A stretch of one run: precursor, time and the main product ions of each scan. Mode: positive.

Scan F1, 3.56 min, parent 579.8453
80.0548 10
89.0597 57
124.0809 21
133.0851 100
144.0731 17
166.0907 12
177.1109 66
188.1055 8
193.0512 12
210.1128 18
221.1413 17
232.1298 18
243.1611 15
254.1449 21
276.1520 22
298.1675 19
299.1701 8
320.1857 10
435.2199 12
516.3292 8
561.3165 8
568.8564 31
569.3558 13
571.3250 55
571.8352 36
572.3311 8
577.3674 16
579.8453 72

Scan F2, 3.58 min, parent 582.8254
89.0615 16
117.0893 3
133.0855 15
144.0781 7
166.0894 11
175.0959 4
177.1129 13
188.1008 12
189.0422 3
210.1169 8
221.1367 7
232.1306 5
237.0780 3
254.1417 9
265.1649 4
276.1555 6
277.0920 3
298.1716 3
523.2802 3
569.3289 3
571.3336 22
571.8443 12
572.3403 8
579.3176 9
579.8450 34
580.3419 13
581.1893 3
582.8271 100

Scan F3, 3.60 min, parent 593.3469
87.0481 8
89.0594 100
117.0893 5
133.0863 90
134.0892 11
144.0770 10
159.1000 5
166.0908 13
175.0975 7
177.1123 58
178.1125 5
188.1037 26
199.1235 8
210.1167 15
221.1396 41
232.1271 17
239.1526 4
243.1493 9
254.1418 13
265.1675 8
276.1567 8
589.3345 5
589.8215 11
590.3110 9
590.8157 4
590.8691 7
591.3716 6
593.3494 15

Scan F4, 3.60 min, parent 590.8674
87.0457 10
89.0597 100
103.0399 6
117.0912 7
131.0738 10
133.0858 92
134.0898 6
144.0776 5
155.1043 6
159.1028 5
166.0884 22
177.1097 34
188.1042 30
199.1231 13
208.1335 6
210.1159 26
221.1384 25
232.1309 10
239.1498 5
243.1525 13
252.1622 6
254.1430 16
265.1650 12
276.1555 8
328.2051 5
582.8724 5
589.3150 60
590.8731 16

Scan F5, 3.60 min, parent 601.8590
89.0608 54
133.0857 72
134.0896 7
144.0770 16
166.0905 9
177.1097 33
188.1030 7
221.1414 21
232.1293 22
243.1549 7
254.1428 17
265.1657 13
276.1529 13
349.1780 8
353.2218 7
419.2180 6
479.2419 10
571.3354 6
572.3373 7
582.3490 7
590.8670 16
591.3799 6
591.8746 7
593.3487 51
593.8437 22
594.3430 11
599.3864 16
601.8598 100

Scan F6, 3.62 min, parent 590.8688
87.0453 12
89.0593 90
102.0677 14
117.0914 13
124.0782 10
131.0704 17
133.0861 100
134.0937 12
144.0793 10
155.0718 9
155.1006 9
166.0895 38
177.1127 57
188.1001 12
199.1257 9
208.1387 11
210.1161 27
221.1388 27
243.1499 13
254.1440 19
265.1623 22
276.1594 21
353.2168 12
397.2387 8
401.1597 9
481.2624 8
589.3072 35
590.8758 29

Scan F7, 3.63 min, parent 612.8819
80.0550 7
89.0599 62
124.0804 11
133.0855 100
144.0791 19
166.0900 29
175.0957 8
177.1122 43
178.1135 7
180.1037 8
188.1038 16
199.1170 8
210.1172 24
221.1372 35
232.1298 17
243.1547 27
254.1417 10
274.1761 9
276.1560 13
295.6983 9
309.1884 11
344.1718 15
346.1823 7
468.2463 27
593.3375 14
604.3593 7
611.3311 96
612.8785 8

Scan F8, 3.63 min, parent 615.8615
87.0419 7
89.0603 89
102.0670 15
107.0720 6
131.0704 7
133.0855 100
134.0867 7
144.0779 23
146.0941 9
155.0979 8
166.0902 26
177.1118 57
178.1153 8
188.1020 28
210.1185 17
221.1402 23
230.1540 7
232.1292 29
243.1525 21
243.9401 6
245.9393 7
254.1445 13
265.1682 18
276.1552 13
353.2267 6
393.9605 7
612.8813 8
615.8644 6

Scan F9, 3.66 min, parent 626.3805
87.0436 4
89.0602 18
102.0688 3
133.0856 31
134.0891 3
155.0988 10
177.1115 25
199.1273 8
221.1386 11
243.1494 4
245.9363 5
265.1646 3
267.9410 3
331.9550 3
393.9688 3
476.9979 3
478.9918 4
539.9998 3
541.0063 6
559.0199 3
615.3574 5
622.0243 4
623.0309 100
623.3373 3
623.8712 12
624.0345 35
624.3749 7
624.8737 4

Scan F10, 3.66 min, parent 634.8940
87.0453 6
89.0599 82
107.0681 8
117.0925 8
133.0858 100
134.0874 7
144.0776 16
166.0897 7
177.1123 49
188.1040 31
199.1252 18
210.1182 9
221.1381 29
232.1283 7
243.1533 16
252.1650 10
265.1697 7
276.1560 13
283.1517 11
296.1921 7
309.1878 6
317.7060 9
320.1778 7
397.2472 10
631.3151 6
631.8562 7
633.3396 55
634.9035 8

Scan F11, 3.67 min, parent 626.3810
87.0432 2
89.0595 21
124.0810 2
133.0862 33
155.0990 5
175.0977 3
177.1129 19
178.1125 2
199.1262 7
221.1385 15
243.1526 6
243.9401 2
245.9373 3
246.9204 3
247.9323 5
265.1651 5
274.9312 2
287.1816 2
331.9609 4
353.2154 2
393.9682 4
478.9896 3
541.0124 7
559.0146 2
622.0327 4
623.0332 100
624.0342 27
624.3804 2

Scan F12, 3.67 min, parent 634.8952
89.0604 100
117.0897 11
124.0832 10
131.0681 8
133.0863 52
134.0881 7
139.1382 6
144.0762 26
166.0906 16
177.1101 31
188.1010 13
191.0906 6
199.1190 6
219.1258 5
221.1359 14
232.1281 8
239.1502 5
243.1478 6
254.1433 5
265.1624 9
266.1690 6
295.6894 6
298.1756 6
483.2709 7
594.6430 5
632.3673 5
633.3366 26
634.8877 13

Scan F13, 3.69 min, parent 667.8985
89.0611 37
102.0894 7
133.0858 78
144.0756 18
155.0993 13
156.0762 7
175.0944 10
177.1125 26
188.1028 9
193.0512 7
199.1253 6
210.1224 8
221.1413 12
243.1545 13
254.1449 11
265.1627 8
383.0958 5
583.0242 5
648.9080 6
656.9012 9
657.4102 12
658.4279 6
659.3869 40
659.8907 21
660.3954 12
665.4199 35
665.9216 34
667.8936 100

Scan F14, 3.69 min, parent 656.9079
87.0427 13
89.0596 100
111.0795 8
117.0914 9
124.0806 7
133.0868 82
134.0937 7
144.0791 9
166.0869 19
177.1122 35
188.1039 14
199.1268 10
210.1195 6
211.1080 7
221.1378 14
230.1513 7
243.1381 7
254.1455 17
265.1656 13
283.1746 7
287.1698 11
295.6942 22
406.2632 7
653.3371 8
653.3769 10
653.8365 6
655.3538 41
656.9061 18

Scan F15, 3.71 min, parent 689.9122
89.0597 40
131.0680 11
133.0850 29
144.0777 13
145.1043 6
177.1106 19
210.9437 6
217.1197 8
221.1357 15
239.1499 10
437.2767 8
462.7780 6
509.9940 6
523.2435 6
613.3555 6
622.0278 8
648.3950 6
656.3675 7
678.9149 21
679.4209 7
681.3953 23
681.8959 9
682.4120 9
683.3902 8
687.4303 33
687.9351 34
688.3867 12
689.9112 100

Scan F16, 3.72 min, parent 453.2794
89.0593 100
90.0394 6
102.0683 23
124.0803 12
131.0785 8
133.0854 95
144.0772 20
146.0937 10
147.0356 6
155.0993 23
166.0888 13
168.1050 15
177.1118 58
178.1161 13
180.0583 6
188.1029 23
199.1217 14
208.1178 8
210.1246 8
221.1421 27
223.1526 6
249.8748 9
251.1604 6
257.8161 12
287.1779 6
397.2098 11
411.1304 7
414.2461 6

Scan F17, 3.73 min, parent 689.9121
87.0454 17
89.0598 20
93.0725 7
102.0698 10
133.0841 38
166.0898 18
175.0959 8
177.1124 34
178.1124 9
221.1406 13
261.1265 6
265.1652 10
296.1830 7
298.1709 7
305.1761 7
316.7539 8
320.6756 7
351.1965 6
383.7467 8
494.7586 6
605.8690 7
678.9148 10
679.4179 23
681.4019 21
681.9020 8
687.4321 30
687.9298 25
689.9108 100

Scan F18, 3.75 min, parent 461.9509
80.0563 24
89.0598 100
102.0683 35
108.0757 6
124.0808 29
131.0644 5
133.0860 77
134.0897 9
146.0924 15
155.0983 23
164.1060 15
168.1056 7
175.0945 4
177.1117 60
178.1117 9
182.0846 4
185.1210 5
186.1197 5
199.1272 16
209.1107 7
221.1359 18
243.1506 8
254.1413 6
265.1638 5
283.1903 4
338.1540 5
381.2042 5
415.2480 4

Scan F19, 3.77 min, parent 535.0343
105.0743 8
133.0884 7
142.0663 7
144.0807 5
183.9516 13
188.0732 31
201.9618 25
259.9685 6
267.1350 5
272.9745 6
275.1270 6
278.9866 12
301.9828 18
302.9875 98
303.9923 19
304.9855 11
305.9925 5
311.9638 5
319.9899 8
347.9694 6
348.9752 36
349.9784 13
350.9816 12
377.6791 5
514.8126 5
533.0325 7
533.3061 16
535.0369 100

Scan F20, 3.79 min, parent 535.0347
80.0558 5
89.0604 6
133.0835 7
157.9878 8
183.9506 5
188.0719 10
201.9642 12
233.0115 4
284.1342 5
293.9623 4
301.9776 7
302.9901 43
303.9838 7
304.9948 5
311.9754 9
315.9870 5
321.0075 5
344.0167 5
347.9787 11
348.9771 37
489.2622 5
492.8887 6
506.3485 6
511.9246 6
513.0359 5
533.0508 5
533.2935 27
535.0363 100

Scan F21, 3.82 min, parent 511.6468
80.0546 16
87.0464 13
89.0603 100
102.0706 15
117.0912 6
124.0831 16
133.0860 73
144.0761 22
146.0923 13
155.0990 23
166.0895 15
175.0963 14
177.1085 50
188.1022 12
199.1228 10
210.1161 11
215.1272 58
221.1399 7
222.1414 8
243.1552 7
254.1346 5
259.1596 11
265.1635 6
276.1521 6
441.2693 5
479.2816 15
497.2964 19
505.9562 6

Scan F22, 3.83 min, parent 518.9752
87.0419 10
89.0604 88
102.0696 10
117.0928 7
124.0794 12
131.0675 5
133.0853 100
134.0889 5
144.0784 15
146.0927 23
154.8428 5
155.0739 5
155.0977 10
160.0065 5
166.0904 30
177.1114 56
188.1057 17
199.1245 17
210.1197 10
221.1348 23
232.1263 7
254.1415 7
265.1626 8
301.8452 5
393.1515 5
515.9744 6
517.3008 5
517.3637 5

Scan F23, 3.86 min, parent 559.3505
89.0597 12
121.1018 2
125.0954 3
133.0840 9
144.0786 5
146.0848 3
175.0952 4
177.1089 9
197.1177 7
215.1275 100
216.1282 10
221.1373 3
241.1388 4
259.1518 7
303.1811 11
347.2076 4
371.2300 4
397.2473 3
523.3099 16
525.3212 2
541.3250 21
542.3229 6
550.3166 3
555.9767 3
556.3105 3
557.3120 17
557.6446 13
559.3495 16

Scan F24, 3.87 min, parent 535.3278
80.0552 12
87.0445 5
89.0602 79
102.0683 28
117.0907 8
124.0805 35
133.0855 100
146.0955 12
155.0980 26
168.1045 9
169.1105 6
175.1026 8
177.1111 46
178.1256 6
179.1166 7
183.1127 8
185.1174 12
199.1305 11
211.0604 7
221.1362 12
227.0508 6
243.1530 12
265.1610 6
287.1756 8
415.2535 8
481.2679 7
528.2520 5
533.2756 8

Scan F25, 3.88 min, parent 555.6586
80.0549 18
89.0606 70
102.0683 25
103.0374 8
108.1046 10
124.0791 13
133.0856 73
134.0865 9
144.0736 16
146.0908 11
155.1022 11
166.0923 41
177.1130 34
188.1080 17
199.1218 12
210.1123 17
212.1283 8
215.1282 100
216.1346 12
221.1385 28
232.1295 9
235.7947 10
254.1425 15
259.1550 9
265.1644 11
279.8188 10
309.1897 9
479.2839 9

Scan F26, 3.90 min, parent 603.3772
89.0602 5
125.0976 6
133.0856 8
134.0862 2
171.1004 3
177.1171 6
179.1077 2
197.1168 7
198.1306 3
215.1273 100
216.1287 6
217.1278 4
221.1424 3
241.1462 6
259.1543 17
260.1596 5
285.1693 2
303.1818 14
347.2127 5
348.2140 2
391.2316 2
444.9921 2
567.3404 12
568.3404 3
585.3476 18
586.3430 3
591.9734 2
603.3755 16

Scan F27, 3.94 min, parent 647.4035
87.0443 3
89.0595 12
125.0958 5
133.0859 8
177.1101 5
189.1171 2
197.1153 4
215.1272 100
216.1309 10
259.1517 15
260.1567 2
303.1805 11
305.1859 2
323.0340 2
347.2014 6
373.2267 2
391.2311 3
457.2296 2
463.2485 10
523.3069 2
611.3553 5
612.3707 3
629.3729 12
630.3649 3
644.0240 3
647.3970 13

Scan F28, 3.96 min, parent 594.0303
80.0555 8
89.0597 73
102.0677 16
133.0864 100
155.1003 11
161.1155 7
164.1054 12
166.0901 7
168.1042 20
177.0255 8
177.1104 38
190.1231 10
191.7733 7
199.1256 30
200.1283 7
210.1180 9
221.1333 12
270.7997 10
309.1177 7
309.1891 8
352.1288 8
360.8522 7
366.1641 7
408.9172 7
554.7992 7
585.0353 7
585.8085 8
591.2816 8

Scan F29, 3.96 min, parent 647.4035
89.0601 11
106.0499 5
115.0795 6
133.0851 21
144.0668 5
165.9204 5
197.1178 7
215.1282 100
216.1340 14
221.1209 5
259.1560 25
265.1624 5
303.1808 25
318.1653 5
419.2253 5
459.3479 5
463.2575 13
488.3400 6
510.2416 5
595.0907 5
600.7144 6
608.2960 5
611.3567 14
629.3247 6
629.3781 18
631.3683 6
644.0029 11
647.3994 25

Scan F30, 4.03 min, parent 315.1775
96.0459 8
109.0639 6
131.0497 6
147.0824 5
161.1003 6
169.0800 7
186.8990 7
201.1328 6
213.1007 7
214.1125 6
214.1694 6
220.1341 4
226.0857 9
229.1288 4
231.1062 7
250.8816 7
257.1306 6
262.8613 9
272.0522 5
278.1825 7
280.1922 10
286.9681 7
299.1398 10
315.1821 100

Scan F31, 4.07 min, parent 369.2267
79.0567 60
128.1066 71
129.0557 69
133.0871 45
149.0106 43
153.0231 71
154.0867 100
154.9330 88
187.0303 57
191.1400 45
205.1478 55
221.1484 60
225.8909 50
241.1057 50
247.9282 57
260.2366 48
279.9757 81
284.9465 50
297.9841 100
311.9467 79
345.0054 52
347.8515 64
349.0081 79
351.2067 67
351.9680 52
353.9730 45
362.0259 74
367.1357 64

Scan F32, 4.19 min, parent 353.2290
77.0375 6
83.0865 9
98.9743 7
103.0761 10
109.0930 6
133.0696 11
151.1127 8
167.0928 7
189.0057 8
207.0601 7
230.9234 7
234.1156 8
267.1509 9
269.1087 8
273.0143 8
276.2251 7
287.1193 6
294.1367 7
302.1190 5
314.8772 6
323.1423 6
329.1316 6
332.7801 10
334.2316 10
335.1432 8
351.1849 8
351.2288 11
353.2279 100

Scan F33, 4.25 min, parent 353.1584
93.0208 10
110.0682 7
129.0710 17
129.9410 6
131.0870 7
133.0981 5
147.1190 13
152.1136 17
157.1087 8
164.0731 9
173.0930 7
175.1134 19
180.1352 6
183.9579 9
197.0391 7
207.1194 5
228.9090 8
233.1163 35
235.1331 38
236.1271 7
243.1811 8
271.0589 7
293.1335 14
294.1391 9
335.1732 6
351.1320 8
353.1613 100

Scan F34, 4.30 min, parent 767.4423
131.0827 6
133.0825 18
137.1003 7
151.1465 5
153.1290 6
177.1103 6
184.0943 5
197.1193 5
199.1317 11
203.1744 5
221.1398 6
285.1432 7
287.1347 5
323.1867 9
331.2080 13
341.2209 6
371.1281 6
373.4254 8
420.2559 7
487.1180 6
633.8730 7
686.4136 6
688.4333 6
693.4783 5
711.4213 6
763.4886 10
764.5028 10
767.4424 100

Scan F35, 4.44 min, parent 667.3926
87.0431 5
102.0704 5
123.1178 7
124.0807 5
134.9885 5
155.1006 5
210.1135 5
264.0253 6
272.1024 5
272.1408 6
311.1312 5
320.6639 5
351.6560 7
369.1650 5
389.9933 6
409.2360 7
423.7830 5
445.1952 6
512.9904 5
551.3126 6
555.0095 5
582.3010 5
586.3048 7
606.1581 5
648.3920 5
657.2593 5
665.0546 5
667.3886 100

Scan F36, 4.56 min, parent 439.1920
109.0991 7
121.0663 7
133.0999 8
137.0214 7
159.1146 9
159.1511 6
183.1065 6
216.1233 7
219.1378 9
222.1590 6
232.9878 6
240.9471 6
242.2158 7
251.0770 6
252.1834 6
259.0058 6
287.1129 6
302.0734 8
319.1494 15
337.0540 9
337.2155 9
341.1760 6
359.2337 8
365.1094 7
383.2582 8
414.4876 10
416.0901 10
439.1981 100

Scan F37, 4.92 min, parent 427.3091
89.0595 4
133.0858 3
171.1376 100
172.1411 15
409.2786 15
410.2870 5

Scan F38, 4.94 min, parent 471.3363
89.0597 4
133.0862 4
171.1379 100
172.1408 9
453.3059 16
454.3073 4
471.3384 2

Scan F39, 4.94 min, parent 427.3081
89.0597 5
171.1378 100
172.1397 9
173.1438 3
409.2760 14
410.2764 2
411.2881 2
425.2167 2

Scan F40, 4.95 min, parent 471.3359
89.0596 3
133.0852 4
171.1374 100
172.1410 11
453.3055 17
454.3104 5
471.3367 3

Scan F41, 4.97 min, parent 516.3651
89.0596 3
133.0857 3
171.1377 100
172.1411 10
177.1119 3
497.3310 18
498.3324 4
514.3581 20

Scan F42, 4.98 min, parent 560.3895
89.0599 5
133.0859 6
171.1379 100
172.1411 11
177.1108 2
419.2258 2
541.3585 19
542.3625 5
558.3849 38

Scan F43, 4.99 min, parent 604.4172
89.0603 7
133.0856 7
171.1378 100
172.1411 11
177.1126 2
585.3852 14
586.3862 5
602.4114 44
604.4162 2

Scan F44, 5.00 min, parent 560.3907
89.0602 7
133.0851 4
171.1376 100
172.1403 14
215.1641 2
541.3596 20
542.3632 6
558.3850 42

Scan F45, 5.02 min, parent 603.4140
89.0602 5
133.0860 7
171.1382 100
172.1408 9
173.1428 2
175.1303 2
177.1127 3
215.1620 2
585.3839 14
586.3842 3
603.4137 12

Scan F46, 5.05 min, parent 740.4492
133.0884 1
171.1373 1
595.3315 3
596.3357 2
740.4493 100

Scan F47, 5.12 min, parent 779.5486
145.1011 4
147.1169 7
161.1317 2
197.1328 3
199.1475 4
211.1477 3
213.1636 4
243.1378 2
307.2412 6
325.2523 48
326.2559 11
327.2583 2
335.2365 6
353.2474 19
354.2509 5
355.2603 3
371.2578 100
372.2616 29
373.2686 6
389.2684 81
390.2715 22
391.2791 7

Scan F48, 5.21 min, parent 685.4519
105.0711 10
119.0892 16
146.0591 9
147.1194 12
171.1450 12
173.1407 8
203.0938 8
241.1873 11
243.1774 6
247.1675 7
261.1856 12
273.2624 7
274.9643 6
337.2113 6
337.2506 25
337.2880 8
355.2645 100
356.2670 25
357.1417 7
373.2759 86
374.2171 8
374.2744 15
391.1444 7
445.2123 6
483.0056 8
505.2798 6
540.9583 9
576.0116 9

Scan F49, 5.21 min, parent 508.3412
117.0643 11
121.0634 19
137.0938 8
145.1025 10
165.0355 8
178.1711 12
185.1172 10
187.1564 10
215.0795 10
227.1952 9
253.2086 13
297.0050 9
303.8906 9
307.0066 9
318.9063 8
325.2494 22
326.2626 8
334.2873 10
335.2386 14
355.2593 10
390.3082 9
391.2280 8
449.1470 10
449.2115 10
461.2789 10
505.2616 14
506.3000 9
508.3401 100

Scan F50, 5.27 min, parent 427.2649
95.0911 2
109.0959 3
139.0789 2
142.0258 3
206.1381 2
213.2157 2
216.0593 5
254.2477 18
285.2414 100
286.2149 2
286.2478 18
287.2508 3
365.2073 7
408.2540 17
409.2544 5
427.2673 8

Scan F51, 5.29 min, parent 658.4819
99.0818 5
117.0921 100
118.0937 7
133.0834 5
174.1379 5
175.1327 71
176.1387 6
207.1463 8
231.1610 5
233.1734 43
242.0679 5
265.9329 5
291.2065 11
309.2196 5
335.2331 11
343.1321 8
344.1299 9
344.2232 5
349.2557 7
350.2542 5
367.1910 7
483.3681 6
523.3823 6
634.6644 5
655.3057 7
655.3311 10
656.2739 6
658.4865 11

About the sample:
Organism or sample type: Homo sapiens
MS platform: maXis
Study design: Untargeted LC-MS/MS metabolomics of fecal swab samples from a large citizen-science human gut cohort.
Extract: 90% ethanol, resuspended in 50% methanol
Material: feces
Clinical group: healthy
Dataset: AmericanGut3K dataset
Accession: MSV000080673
